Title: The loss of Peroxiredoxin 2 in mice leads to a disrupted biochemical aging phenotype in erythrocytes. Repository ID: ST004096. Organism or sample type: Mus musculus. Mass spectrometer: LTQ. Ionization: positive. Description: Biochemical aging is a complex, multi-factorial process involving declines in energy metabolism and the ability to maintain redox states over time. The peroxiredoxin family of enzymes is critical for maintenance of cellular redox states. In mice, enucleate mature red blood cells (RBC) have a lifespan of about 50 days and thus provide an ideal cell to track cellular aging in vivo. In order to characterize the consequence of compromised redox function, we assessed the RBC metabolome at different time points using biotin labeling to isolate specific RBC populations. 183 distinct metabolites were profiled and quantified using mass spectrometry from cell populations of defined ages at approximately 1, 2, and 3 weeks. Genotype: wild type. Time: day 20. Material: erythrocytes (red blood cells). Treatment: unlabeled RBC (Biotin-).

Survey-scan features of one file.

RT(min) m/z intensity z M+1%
5.56 291.3 2.3e4 - -
5.56 261.3 2.1e4 - -
5.56 537.3 2.0e4 - -
5.56 875.8 1.8e4 - -
5.56 603.6 1.5e4 - -
5.56 510.3 1.5e4 - -
5.56 385.4 8.0e4 - -
5.56 292.2 7.7e4 - -
5.56 341.3 7.2e4 - -
5.56 380.3 7.0e4 - -
5.56 564.3 4.7e4 - -
5.56 831.8 4.7e4 - -
5.56 160.3 4.0e4 - -
5.56 578.3 4.0e4 - -
5.56 358.2 3.3e4 - -
5.56 656.9 3.1e4 - -
5.56 863.7 2.3e4 - -
5.56 741.5 2.1e4 - -
5.56 176.2 2.0e4 - -
5.57 486.2 5.1e4 - -
5.57 558.2 4.4e4 1 51
5.57 506.2 3.9e4 - -
5.57 337.2 3.6e4 - -
5.57 670.6 3.3e4 - -
5.57 508.1 3.3e4 - -
5.57 776.3 3.2e4 - -
5.57 667.8 2.8e4 - -
5.57 871.6 2.6e4 - -
5.57 759.3 2.2e4 - -
5.57 668.6 2.1e4 - -
5.57 591.6 1.5e4 - -
5.57 618.4 1.5e4 - -
5.57 870.1 3.6e4 - -
5.57 623.5 3.5e4 - -
5.57 695.3 3.4e4 - -
5.57 351.3 3.0e4 - -
5.57 189.1 2.2e4 - -
5.57 903.7 2.0e4 - -
5.57 701.0 1.4e4 - -
5.57 192.2 1.3e4 - -
5.58 270.3 6.4e4 - -
5.58 825.3 4.5e4 - -
5.58 540.4 2.4e4 - -
5.58 652.5 1.5e4 - -
5.58 851.0 1.5e4 - -
5.58 235.0 1.2e4 - -
5.58 605.6 1.0e4 - -
5.59 697.0 3.2e4 - -
5.59 729.5 2.2e4 - -
5.59 864.8 2.0e4 - -
5.59 296.2 1.9e4 - -
5.59 797.6 1.8e4 - -
5.59 162.1 1.2e4 - -
5.59 404.4 1.2e4 - -
5.59 789.8 1.0e4 - -
5.59 792.4 4.8e4 1 66
5.59 700.0 2.0e4 - -
5.60 694.5 8.1e4 - -
5.60 729.9 2.4e4 - -
5.60 134.3 1.8e4 - -
5.60 212.2 1.8e4 - -
5.60 193.0 1.8e4 - -
5.60 366.4 1.2e4 - -
5.61 781.6 2.0e4 - -
5.61 717.4 1.5e4 - -
5.62 723.5 6.1e4 - -
5.62 714.8 4.4e4 1 65
5.63 746.1 4.2e4 - -
5.63 412.6 2.4e4 - -
5.63 708.5 2.2e4 - -
5.63 570.3 1.6e4 - -
5.63 853.9 1.3e4 - -
5.64 897.7 8.1e4 - -
5.64 453.2 2.9e4 - -
5.64 526.4 1.7e4 - -
5.64 531.6 1.2e4 - -
5.64 766.4 1.2e4 - -
5.65 792.9 5.0e4 - -
5.65 336.8 2.4e4 - -
5.65 747.2 1.8e4 - -
5.65 741.4 1.8e4 - -
5.65 443.4 1.4e4 - -
5.66 731.5 7.2e4 - -
5.66 743.9 4.7e4 - -
5.66 350.3 1.8e4 - -
5.67 755.0 6.1e4 - -
5.67 313.2 3.2e4 - -
5.67 745.4 2.2e4 - -
5.67 295.3 2.0e4 - -
5.67 844.4 1.7e4 - -
5.67 248.1 1.1e4 - -
5.67 513.3 1.0e4 - -
5.67 329.4 3.9e4 - -
5.67 746.6 2.6e4 - -
5.67 323.3 2.3e4 - -
5.67 335.3 2.1e4 - -
5.67 450.1 2.0e4 - -
5.67 322.3 2.0e4 - -
5.67 268.2 1.9e4 - -
5.67 245.2 1.8e4 - -
5.67 740.4 1.7e4 - -
5.67 215.1 1.7e4 - -
5.67 302.2 1.5e4 - -
5.67 464.3 1.5e4 - -
5.67 342.3 1.5e4 - -
5.67 317.2 1.4e4 - -
5.67 193.1 1.4e4 - -
5.67 311.2 1.4e4 - -
5.67 314.3 1.3e4 - -
5.67 289.3 1.3e4 - -
5.67 777.6 1.2e4 - -
5.67 274.2 1.1e4 - -
5.67 364.3 1.1e4 - -
5.68 431.4 5.4e4 1 33
5.68 792.4 5.4e4 - -
5.68 409.2 4.3e4 - -
5.68 427.5 4.1e4 - -
5.68 331.1 3.6e4 - -
5.68 282.3 3.3e4 - -
5.68 297.3 2.7e4 - -
5.68 790.6 2.6e4 - -
5.68 104.2 2.6e4 - -
5.68 773.9 2.5e4 - -
5.68 853.5 2.4e4 - -
5.68 301.2 2.3e4 - -
5.68 315.3 2.1e4 - -
5.68 377.4 2.1e4 - -
5.68 389.4 2.0e4 - -
5.68 327.5 2.0e4 - -
5.68 452.1 1.8e4 - -
5.68 345.2 1.8e4 - -
5.68 405.4 1.7e4 - -
5.68 466.2 1.6e4 - -
5.68 624.3 1.6e4 - -
5.68 299.2 1.6e4 - -
5.68 493.3 1.6e4 - -
5.68 157.1 1.5e4 - -
5.68 448.3 1.5e4 - -
5.68 318.2 1.5e4 - -
5.68 276.2 1.4e4 - -
5.68 216.1 1.4e4 - -
5.68 499.4 1.1e4 - -
5.68 260.3 1.1e4 - -
5.68 822.5 1.1e4 - -
5.69 337.1 4.1e4 - -
5.69 172.3 3.3e4 - -
5.69 830.5 2.9e4 - -
5.69 678.5 2.6e4 - -
5.69 283.2 2.6e4 - -
5.69 316.2 2.0e4 - -
5.69 558.1 1.9e4 - -
5.69 340.4 1.8e4 - -
5.69 256.3 1.8e4 - -
5.69 369.1 1.6e4 - -
5.69 774.5 1.6e4 - -
5.69 676.5 1.4e4 - -
5.69 451.0 1.4e4 - -
5.69 719.6 1.2e4 - -
5.69 872.7 1.2e4 - -
5.69 494.1 1.2e4 - -
5.69 449.4 1.1e4 - -
5.69 277.2 1.1e4 - -
5.69 788.4 1.1e4 - -
5.69 713.4 1.0e4 - -
5.69 465.6 1.0e4 - -
5.69 348.2 1.0e4 - -
5.69 356.2 6.5e4 1 35
5.69 501.6 3.7e4 - -
5.69 425.6 3.6e4 - -
5.69 490.1 3.4e4 1 38
5.69 362.1 3.1e4 - -
5.69 856.6 2.6e4 - -
5.69 367.3 2.4e4 - -
5.69 328.3 2.3e4 - -
5.69 722.3 2.3e4 - -
5.69 213.1 2.2e4 - -
5.69 378.4 2.1e4 - -
5.69 488.4 1.9e4 - -
5.69 422.3 1.9e4 - -
5.69 374.2 1.8e4 - -
5.69 500.4 1.7e4 - -
5.69 503.2 1.6e4 - -
5.69 255.3 1.6e4 - -
5.69 902.6 1.6e4 - -
5.69 284.3 1.6e4 - -
5.69 468.3 1.4e4 - -
5.69 305.3 1.3e4 - -
5.69 366.3 1.3e4 - -
5.69 876.4 1.3e4 - -
5.69 380.2 1.3e4 - -
5.69 291.3 1.2e4 - -
5.69 437.3 1.1e4 - -
5.69 444.1 1.1e4 - -
5.69 365.4 1.0e4 - -
5.69 219.2 1.0e4 - -
5.70 482.2 5.6e4 1 37
5.70 772.7 4.9e4 1 72
5.70 768.5 4.8e4 - -
5.70 307.2 4.7e4 - -
5.70 766.6 4.4e4 - -
5.70 363.3 3.5e4 - -
5.70 434.5 3.1e4 - -
5.70 361.4 3.0e4 - -
5.70 823.5 2.6e4 - -
5.70 341.3 2.3e4 - -
5.70 497.3 2.2e4 - -
5.70 269.2 1.8e4 - -
5.70 373.2 1.8e4 - -
5.70 339.2 1.7e4 - -
5.70 507.6 1.7e4 - -
5.70 765.4 1.6e4 - -
5.70 848.6 1.5e4 - -
5.70 303.3 1.5e4 - -
5.70 495.7 1.5e4 - -
5.70 692.5 1.4e4 - -
5.70 623.4 1.3e4 - -
5.70 779.2 1.3e4 - -
5.70 505.4 1.3e4 - -
5.70 349.4 1.2e4 - -
5.70 649.5 1.1e4 - -
5.70 530.4 1.1e4 - -
5.71 834.5 4.7e4 - -
5.71 512.2 2.5e4 1 45
5.71 591.5 2.5e4 - -
5.71 478.3 2.4e4 - -
5.71 481.7 2.4e4 - -
5.71 814.4 2.3e4 - -
5.71 452.5 2.0e4 - -
5.71 332.2 1.9e4 - -
5.71 376.3 1.6e4 - -
5.71 351.3 1.4e4 - -
5.71 532.5 1.4e4 - -
5.71 333.2 1.2e4 - -
5.71 674.6 1.2e4 - -
5.71 259.2 1.1e4 - -
5.71 511.4 1.1e4 - -
5.71 454.2 6.2e4 - -
5.71 793.6 5.3e4 - -
5.71 346.2 3.9e4 - -
5.71 406.5 2.9e4 - -
5.71 492.2 2.8e4 - -
5.71 858.5 2.5e4 1 78
5.71 862.3 2.4e4 - -
5.71 866.8 2.4e4 - -
5.71 770.4 2.3e4 - -
5.71 487.6 2.1e4 - -
5.71 926.3 2.0e4 - -
5.71 750.6 1.8e4 - -
5.71 724.5 1.4e4 - -
5.71 542.3 1.3e4 - -
5.71 600.1 1.2e4 - -
5.71 222.2 1.2e4 - -
5.71 883.7 1.1e4 - -
5.71 531.3 1.1e4 - -
5.71 253.2 1.0e4 - -
5.71 486.1 1.0e4 - -
5.72 825.6 7.0e4 - -
5.72 811.9 6.7e4 - -
5.72 441.3 5.9e4 1 41
5.72 824.5 5.9e4 - -
5.72 426.2 5.1e4 - -
5.72 818.4 4.3e4 1 60
5.72 809.6 3.8e4 - -
5.72 433.4 3.6e4 - -
5.72 463.6 3.5e4 - -
5.72 819.7 3.5e4 - -
5.72 837.5 3.4e4 - -
5.72 840.3 3.3e4 - -
5.72 838.6 3.0e4 - -
5.72 778.5 2.7e4 - -
5.72 427.2 2.5e4 - -
5.72 414.4 2.4e4 - -
5.72 447.3 2.3e4 - -
5.72 771.5 2.1e4 - -
5.72 799.5 2.1e4 - -
5.72 851.6 1.9e4 - -
5.72 393.1 1.8e4 - -
5.72 424.4 1.7e4 - -
5.72 446.3 1.7e4 - -
5.72 850.6 1.6e4 - -
5.72 310.2 1.6e4 - -
5.72 775.5 1.6e4 - -
5.72 390.4 1.5e4 - -
5.72 904.0 1.5e4 - -
5.72 515.4 1.3e4 - -
5.72 319.3 1.3e4 - -
5.72 451.5 1.3e4 - -
5.72 677.8 1.2e4 - -
5.73 801.7 5.1e4 - -
5.73 816.4 5.0e4 - -
5.73 751.6 4.7e4 1 57
5.73 803.8 4.5e4 - -
5.73 384.3 4.3e4 - -
5.73 459.2 4.2e4 1 38
5.73 813.2 3.7e4 - -
5.73 836.4 3.5e4 - -
5.73 445.4 2.6e4 - -
5.73 861.6 2.3e4 - -
5.73 398.3 2.2e4 - -
5.73 375.3 1.7e4 - -
5.73 388.3 1.7e4 - -
5.73 863.7 1.6e4 - -
5.73 300.2 1.5e4 - -
5.73 561.4 1.2e4 - -
5.73 306.2 1.1e4 - -
5.73 430.3 1.1e4 - -
5.73 309.3 1.1e4 - -
5.73 494.3 1.0e4 - -
5.73 547.5 3.6e4 - -
5.73 385.3 3.3e4 - -
5.73 854.5 3.2e4 1 72
5.73 763.5 3.2e4 - -
5.73 435.4 3.0e4 - -
5.73 633.5 1.9e4 - -
5.73 241.2 1.3e4 - -
5.73 690.5 1.1e4 - -
5.73 823.0 1.1e4 - -
5.74 524.4 8.0e4 1 34
5.74 546.6 4.7e4 - -
5.74 802.5 4.4e4 - -
5.74 413.4 3.6e4 - -
5.74 553.5 2.6e4 - -
5.74 589.6 2.3e4 - -
5.74 421.3 2.1e4 - -
5.74 813.9 2.0e4 - -
5.74 540.4 1.7e4 - -
5.74 400.4 1.7e4 - -
5.74 545.6 1.6e4 - -
5.74 381.3 1.5e4 - -
5.74 429.3 1.4e4 - -
5.74 791.5 1.2e4 - -
5.74 263.2 1.0e4 - -
5.74 702.6 1.0e4 - -
5.75 831.5 3.9e4 - -
5.75 336.7 3.5e4 - -
5.75 368.3 2.9e4 - -
5.75 415.5 2.2e4 - -
5.75 449.9 1.4e4 - -
5.75 847.7 1.2e4 - -
5.75 895.1 1.2e4 - -
5.75 852.6 1.1e4 - -
5.75 496.2 3.0e4 - -
5.75 798.4 2.7e4 - -
5.75 787.9 1.5e4 - -
5.75 321.3 1.3e4 - -
5.75 822.2 1.3e4 - -
5.76 800.6 1.6e4 - -
5.76 296.3 1.2e4 - -
5.76 826.1 1.1e4 - -
5.77 160.3 2.3e4 - -
5.77 827.2 2.1e4 - -
5.77 844.6 2.1e4 - -
5.77 838.2 2.0e4 - -
5.77 349.2 1.5e4 - -
5.77 312.3 1.3e4 - -
5.77 285.2 1.3e4 - -
5.77 828.8 1.1e4 - -
5.77 344.1 2.4e4 - -
5.77 320.2 2.2e4 - -
5.78 440.1 5.6e4 - -
5.78 825.3 1.3e4 - -
5.79 718.4 7.0e4 1 37
5.79 411.8 4.6e4 - -
5.79 828.0 1.2e4 - -
5.79 370.0 7.7e4 1 21
5.79 842.5 2.6e4 - -
5.80 868.5 7.6e4 1 26
5.80 870.8 2.5e4 - -
5.80 844.6 2.1e4 - -
5.80 890.3 1.8e4 - -
5.80 884.5 1.0e4 - -
5.81 467.3 3.3e4 - -
5.81 859.8 3.1e4 1 55
5.81 526.0 2.2e4 1 46
5.81 194.2 1.5e4 - -
5.81 472.4 1.4e4 - -
5.81 331.1 1.1e4 - -
5.81 585.8 1.1e4 - -
5.81 824.7 3.2e4 - -
5.81 860.3 3.0e4 - -
5.81 826.7 2.9e4 - -
5.81 433.2 2.0e4 - -
5.81 432.2 1.5e4 - -
5.81 497.9 1.4e4 - -
5.81 750.5 1.4e4 - -
5.81 293.3 1.2e4 - -
5.82 869.1 5.7e4 - -
5.82 740.4 4.8e4 - -
5.82 780.2 4.1e4 - -
5.82 160.3 3.4e4 - -
5.82 871.8 3.1e4 - -
5.82 838.7 3.0e4 - -
5.82 870.5 2.5e4 - -
5.82 862.9 1.9e4 - -
5.82 873.5 1.8e4 - -
5.82 242.2 1.2e4 - -
5.82 892.5 1.2e4 - -
5.83 840.3 5.1e4 - -
5.83 871.2 3.5e4 - -
5.83 501.5 2.4e4 - -
